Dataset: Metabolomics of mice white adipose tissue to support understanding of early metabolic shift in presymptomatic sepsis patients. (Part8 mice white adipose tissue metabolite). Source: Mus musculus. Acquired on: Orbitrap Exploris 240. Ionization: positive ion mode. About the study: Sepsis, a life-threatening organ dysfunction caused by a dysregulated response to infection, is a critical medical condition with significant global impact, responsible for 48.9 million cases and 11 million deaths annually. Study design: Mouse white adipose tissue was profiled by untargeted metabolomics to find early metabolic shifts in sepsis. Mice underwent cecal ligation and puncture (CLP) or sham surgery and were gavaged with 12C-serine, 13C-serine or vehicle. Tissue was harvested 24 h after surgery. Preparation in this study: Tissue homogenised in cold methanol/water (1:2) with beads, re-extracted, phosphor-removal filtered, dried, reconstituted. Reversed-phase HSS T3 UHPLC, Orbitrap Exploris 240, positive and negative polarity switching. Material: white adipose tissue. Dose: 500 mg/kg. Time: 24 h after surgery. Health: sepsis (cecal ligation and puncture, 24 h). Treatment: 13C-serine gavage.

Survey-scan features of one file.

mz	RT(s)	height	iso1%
257.211	557	2.8e7	16
87.080	557	2.7e7	-
275.222	557	2.1e7	17
73.065	557	7.3e6	-
571.418	557	2.4e6	33
183.174	557	2.4e6	14
313.178	557	2.2e6	18
460.294	557	4.0e6	23
380.337	557	3.8e6	22
251.201	558	4.1e6	15
72.081	560	5.0e6	-
87.080	562	2.7e7	-
424.363	562	4.5e6	26
504.320	562	3.7e6	24
87.080	566	2.7e7	-
381.298	566	1.6e7	22
427.267	566	2.8e6	24
422.311	566	1.9e6	24
397.271	566	1.6e6	22
548.346	566	1.6e6	29
359.316	566	1.1e7	24
468.389	566	4.5e6	26
376.342	566	3.5e6	-
341.305	566	3.4e6	24
518.324	568	5.7e6	27
371.327	568	1.8e6	23
512.416	570	2.8e6	27
609.380	571	1.7e6	72
587.366	572	2.0e6	72
565.353	573	2.4e6	63
247.227	574	2.7e6	15
543.340	574	2.6e6	60
403.233	574	2.2e6	22
494.324	575	9.9e6	27
521.327	575	2.8e6	59
499.314	576	2.5e6	51
87.080	577	2.8e7	-
325.199	578	1.8e6	18
427.267	580	2.5e6	24
245.175	581	6.4e6	14
287.222	582	2.0e7	19
309.204	582	2.0e6	16
217.143	582	1.9e6	12
203.128	582	1.6e6	10
199.169	584	2.1e7	13
111.117	584	1.1e7	8
304.248	584	7.2e6	16
101.096	585	5.6e6	-
87.080	585	2.7e7	-
87.080	590	2.6e7	-
101.096	591	5.4e6	-
494.324	594	1.8e6	24
568.340	599	6.2e6	34
87.080	599	2.7e7	-
73.065	599	6.5e6	-
463.131	600	1.6e6	42
544.340	602	1.7e7	32
101.096	602	5.3e6	-
520.340	603	1.3e7	28
402.358	603	2.2e6	23
87.080	605	2.6e7	-
87.080	608	2.6e7	-
72.081	609	4.9e6	-
73.065	611	6.4e6	-
520.340	615	5.6e6	29
251.047	617	6.6e6	13
544.340	621	2.6e6	30
520.340	624	1.8e6	27
87.080	628	2.5e7	-
87.080	632	2.7e7	-
73.065	632	6.5e6	-
325.235	639	3.3e6	18
303.253	639	1.6e6	16
73.065	641	6.4e6	-
101.096	646	5.4e6	-
87.080	649	2.7e7	-
682.290	664	2.1e6	-
522.355	665	1.9e7	28
87.080	667	2.7e7	-
73.065	667	6.9e6	-
391.284	668	2.9e6	27
275.258	672	2.2e6	19
654.332	672	1.7e6	37
87.080	689	2.7e7	-
522.355	697	2.8e6	29
87.080	698	2.7e7	-
73.065	706	5.8e6	-
73.065	707	6.7e6	-
73.065	712	6.5e6	-
440.410	716	2.9e6	29
72.081	718	5.2e6	-
73.065	723	5.8e6	-
87.080	724	2.6e7	-
73.065	725	6.4e6	-
101.096	726	5.2e6	-
256.263	732	4.1e6	19
73.065	737	6.2e6	-
101.096	737	5.2e6	-
485.811	742	2.1e6	-
353.266	745	1.6e6	18
73.065	746	6.1e6	-
72.081	747	4.8e6	-
73.065	749	6.3e6	-
101.096	751	5.3e6	-
87.080	754	2.6e7	-
101.096	757	5.2e6	-
87.080	764	2.6e7	-
73.065	764	6.2e6	-
73.065	769	6.3e6	-
87.080	779	2.6e7	-
101.096	779	5.5e6	-
73.065	780	6.5e6	-
353.266	781	2.7e7	21
331.284	781	1.9e7	22
72.081	781	4.9e6	-
348.311	781	3.8e6	21
369.240	781	2.4e6	18
683.543	781	1.6e6	37
313.274	781	9.8e6	18
101.096	783	5.4e6	-
87.080	785	2.7e7	-
87.080	791	2.6e7	-
87.080	794	2.6e7	0
73.065	795	5.9e6	-
87.080	812	2.6e7	-
73.065	812	6.4e6	-
101.096	814	5.3e6	-
73.065	818	6.0e6	-
87.080	822	2.6e7	-
87.080	828	2.7e7	-
73.065	828	6.5e6	-
101.096	831	5.4e6	-
73.065	831	6.4e6	-
73.065	835	6.2e6	-
87.080	856	2.6e7	-
73.065	856	6.4e6	-
101.096	856	5.3e6	-
87.080	876	2.6e7	-
312.326	878	2.8e6	22
87.080	881	2.6e7	-
73.065	889	6.1e6	-
73.065	895	5.8e6	-
